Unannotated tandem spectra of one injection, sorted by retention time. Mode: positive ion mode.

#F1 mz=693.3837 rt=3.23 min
strong (>30%): 227.1026 229.1190 344.1837 583.3201
medium (5-30%): 110.0712 116.0700 199.1099 215.1439 229.1514 230.1239 242.1524 302.1782 339.2016 345.1894 360.1914 405.7204 415.2488 455.2682 469.8678 583.3651 584.3278 622.0342

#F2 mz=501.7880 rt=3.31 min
strong (>30%): 229.1556 245.1311
medium (5-30%): 86.0950 155.0853 169.1303 185.1639 199.1101 217.1352 228.1691 230.1604 243.1340 245.0978 246.1225 286.1801 317.1583 383.2295 384.2292 386.1581 408.1932 426.6965 429.1161 435.1691

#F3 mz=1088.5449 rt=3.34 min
strong (>30%): 261.1271 376.1871 377.1852 383.2294 453.2125 600.2759 601.2878 714.3668
medium (5-30%): 211.1096 233.1299 245.1341 300.1922 325.1461 358.2130 402.2466 454.2123 489.2680 506.2848 627.3569 628.3611 713.3760 790.4327

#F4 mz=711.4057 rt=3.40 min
strong (>30%): 227.1031 344.1812
medium (5-30%): 86.0960 199.1084 229.1205 247.1310 298.1781 342.1841 345.1876 397.2481 454.2298 455.2650 472.2945 496.3144 497.3164 583.3259 584.3256
weak (<5%): 369.2544 398.2497 428.2131 468.3168 478.2979

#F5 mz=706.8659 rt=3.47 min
strong (>30%): 230.1131 337.2226 383.2301 644.0133
medium (5-30%): 190.0988 205.1976 213.0872 312.1522 344.1785 346.0124 366.2150 379.7190 393.1945 411.2178 420.2112 484.3036 497.9088 546.2901 583.3275 594.3185 609.3323 683.0096

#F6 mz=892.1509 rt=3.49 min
strong (>30%): 245.1152 246.1193 583.3234 827.4068
medium (5-30%): 185.1069 242.1499 296.2002 340.1729 360.1968 407.2097 585.2653 595.1219 609.9163 610.3572 638.3263 644.0163 700.3666 732.3770 732.4271 737.8491 797.3834 828.4315

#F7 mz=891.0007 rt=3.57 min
strong (>30%): 245.1127 360.1925 361.1990
medium (5-30%): 104.9999 230.1137 262.1281 345.1817 455.2734 459.2572 546.8951 551.2014 552.2802 583.3221 602.8322 638.3645 684.8964 687.0038 830.8591 853.7462 887.0347 888.4537 889.4260

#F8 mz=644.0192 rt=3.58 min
strong (>30%): 644.0131
medium (5-30%): 226.1241 228.1328 334.9469 354.8843 366.2309 412.4122 432.8457 433.1928 440.0368 455.9839 499.1731 500.7509 501.9099 531.9610 558.8406 576.2465 602.0302 602.0897 616.2341 622.0258 623.6510

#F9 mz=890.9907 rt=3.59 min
strong (>30%): 245.1145 263.1362 360.1898
medium (5-30%): 86.0948 170.0610 225.1326 243.1540 252.1209 296.0967 344.1754 345.1921 387.2311 534.7811 536.3298 583.3087 667.3442 667.6992 791.4048 798.0256 825.9171 848.0648 886.9561

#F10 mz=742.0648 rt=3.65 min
strong (>30%): 183.1126 200.1403
medium (5-30%): 86.0977 127.0576 166.0882 183.1539 211.1479 308.1923 345.1879 489.7091 506.7711 614.2844 634.0062 649.3140 661.7878 666.0263 666.3615 666.6848 667.0460 668.3593 669.0598 713.7863

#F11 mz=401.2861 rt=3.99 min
strong (>30%): 401.2876
medium (5-30%): 86.0956 98.9803 115.9632 115.9986 118.9691 128.9506 236.9243 240.0952 245.0179 246.0234 248.9874 269.0055 277.1120 287.9725 312.0121 315.2354 315.9861 329.2058 336.0668 362.8795 399.1572

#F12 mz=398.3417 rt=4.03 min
strong (>30%): 398.3371
medium (5-30%): 86.0973 106.9022 115.9573 131.0031 131.9751 149.0171 159.9415 160.9889 174.9037 210.9180 231.0879 246.0723 269.1183 271.9261 276.9485 289.0019 309.0740 309.1775 312.1554 315.9489 316.9840

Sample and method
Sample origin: Prevotella bivia
Acquired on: maXis
Strain: Prevotella bivia DNF00188
Material: bacterial culture
Time: 72 h anaerobic incubation
Method: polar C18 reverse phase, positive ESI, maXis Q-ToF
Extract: methanol
Medium: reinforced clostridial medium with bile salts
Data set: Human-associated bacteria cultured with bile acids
